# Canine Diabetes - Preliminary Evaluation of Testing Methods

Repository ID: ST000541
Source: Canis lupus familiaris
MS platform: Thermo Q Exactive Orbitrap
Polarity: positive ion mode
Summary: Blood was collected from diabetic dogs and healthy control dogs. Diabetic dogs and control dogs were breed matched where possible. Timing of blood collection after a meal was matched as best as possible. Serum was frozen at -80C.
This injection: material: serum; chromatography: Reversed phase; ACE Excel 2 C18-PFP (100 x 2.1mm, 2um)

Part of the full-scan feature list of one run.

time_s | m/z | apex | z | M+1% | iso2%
389 | 120.044 | 2.3e5 | - | - | -
389 | 163.086 | 2.2e5 | - | - | -
389 | 94.065 | 1.9e5 | - | - | -
389 | 146.060 | 1.7e5 | - | - | -
389 | 293.044 | 1.2e5 | - | - | -
389 | 115.039 | 1.1e5 | - | - | -
389 | 255.097 | 1.0e5 | - | - | -
390 | 224.127 | 8.3e4 | - | - | -
390 | 216.099 | 8.2e4 | - | - | -
391 | 140.107 | 1.9e5 | - | - | -
392 | 82.537 | 6.4e5 | - | - | -
392 | 143.039 | 4.5e5 | - | - | -
392 | 135.101 | 1.9e5 | - | - | -
392 | 119.001 | 1.3e5 | - | - | -
392 | 90.548 | 1.0e5 | - | - | -
392 | 137.987 | 9.3e4 | - | - | -
393 | 99.014 | 2.8e5 | - | - | -
393 | 142.033 | 1.5e5 | - | - | -
393 | 130.526 | 9.4e4 | - | - | -
394 | 252.122 | 3.7e5 | - | - | -
396 | 267.077 | 1.5e5 | - | - | -
396 | 245.095 | 1.1e5 | - | - | -
396 | 156.065 | 1.1e5 | - | - | -
396 | 130.086 | 1.0e5 | - | - | -
396 | 159.113 | 7.8e4 | - | - | -
396 | 160.097 | 9.0e4 | - | - | -
397 | 171.112 | 5.1e5 | 1 | 8 | -
397 | 119.049 | 3.0e5 | - | - | -
397 | 150.049 | 2.8e5 | - | - | -
397 | 144.102 | 2.4e5 | - | - | -
397 | 180.063 | 2.4e5 | - | - | -
397 | 287.073 | 1.9e5 | - | - | -
397 | 242.100 | 1.8e5 | - | - | -
397 | 190.107 | 1.8e5 | - | - | -
397 | 152.070 | 1.5e5 | - | - | -
397 | 166.122 | 1.1e5 | - | - | -
397 | 190.993 | 9.9e4 | - | - | -
397 | 282.118 | 8.8e4 | - | - | -
398 | 128.054 | 1.9e5 | - | - | -
398 | 139.544 | 1.8e5 | - | - | -
398 | 99.080 | 1.7e5 | - | - | -
398 | 112.075 | 1.2e5 | - | - | -
398 | 438.416 | 1.1e5 | 1 | 37 | -
398 | 125.107 | 8.5e4 | - | - | -
399 | 240.180 | 7.1e5 | - | - | -
399 | 212.149 | 3.6e5 | - | - | -
399 | 134.045 | 2.0e5 | - | - | -
400 | 221.092 | 3.1e5 | - | - | -
400 | 231.170 | 1.2e5 | - | - | -
400 | 153.054 | 9.0e4 | - | - | -
400 | 262.164 | 1.3e5 | - | - | -
400 | 90.507 | 9.8e4 | - | - | -
400 | 170.117 | 8.8e4 | - | - | -
401 | 137.046 | 2.1e5 | - | - | -
401 | 146.060 | 1.3e5 | - | - | -
402 | 160.097 | 2.0e5 | - | - | -
403 | 190.143 | 4.5e5 | - | - | -
403 | 298.114 | 1.8e5 | - | - | -
403 | 234.123 | 1.2e5 | - | - | -
404 | 100.112 | 9.3e5 | - | - | -
404 | 151.061 | 7.2e5 | - | - | -
404 | 283.103 | 5.9e5 | - | - | -
404 | 216.123 | 5.0e5 | - | - | -
404 | 227.102 | 2.6e5 | - | - | -
404 | 144.102 | 2.5e5 | - | - | -
404 | 224.126 | 1.1e5 | - | - | -
404 | 88.039 | 1.0e5 | - | - | -
404 | 173.128 | 5.1e5 | - | - | -
404 | 128.071 | 1.3e5 | - | - | -
405 | 146.081 | 3.5e5 | - | - | -
405 | 133.544 | 2.3e5 | - | - | -
405 | 147.076 | 2.1e5 | - | - | -
405 | 247.128 | 8.2e4 | - | - | -
406 | 170.081 | 3.2e5 | - | - | -
406 | 209.102 | 1.7e5 | - | - | -
406 | 247.166 | 1.5e5 | - | - | -
408 | 189.123 | 2.1e5 | - | - | -
408 | 231.133 | 9.0e4 | - | - | -
408 | 286.103 | 5.4e5 | - | - | -
409 | 138.091 | 8.9e5 | - | - | -
409 | 297.101 | 2.9e5 | - | - | -
409 | 180.159 | 1.7e5 | - | - | -
409 | 152.128 | 1.4e5 | - | - | -
409 | 117.091 | 8.9e4 | - | - | -
410 | 231.170 | 2.4e5 | - | - | -
410 | 77.999 | 1.8e5 | - | - | -
410 | 247.128 | 1.2e5 | - | - | -
411 | 152.070 | 2.6e5 | - | - | -
411 | 165.112 | 1.9e5 | - | - | -
411 | 187.094 | 1.6e5 | - | - | -
411 | 415.118 | 1.5e5 | - | - | -
411 | 208.097 | 1.5e5 | - | - | -
411 | 83.517 | 1.2e5 | - | - | -
411 | 221.092 | 6.6e5 | 1 | 12 | -
411 | 193.097 | 2.1e5 | - | - | -
411 | 191.081 | 1.9e5 | - | - | -
411 | 243.073 | 1.6e5 | - | - | -
411 | 156.966 | 9.7e4 | - | - | -
412 | 220.118 | 2.5e5 | - | - | -
413 | 251.077 | 8.8e5 | - | - | -
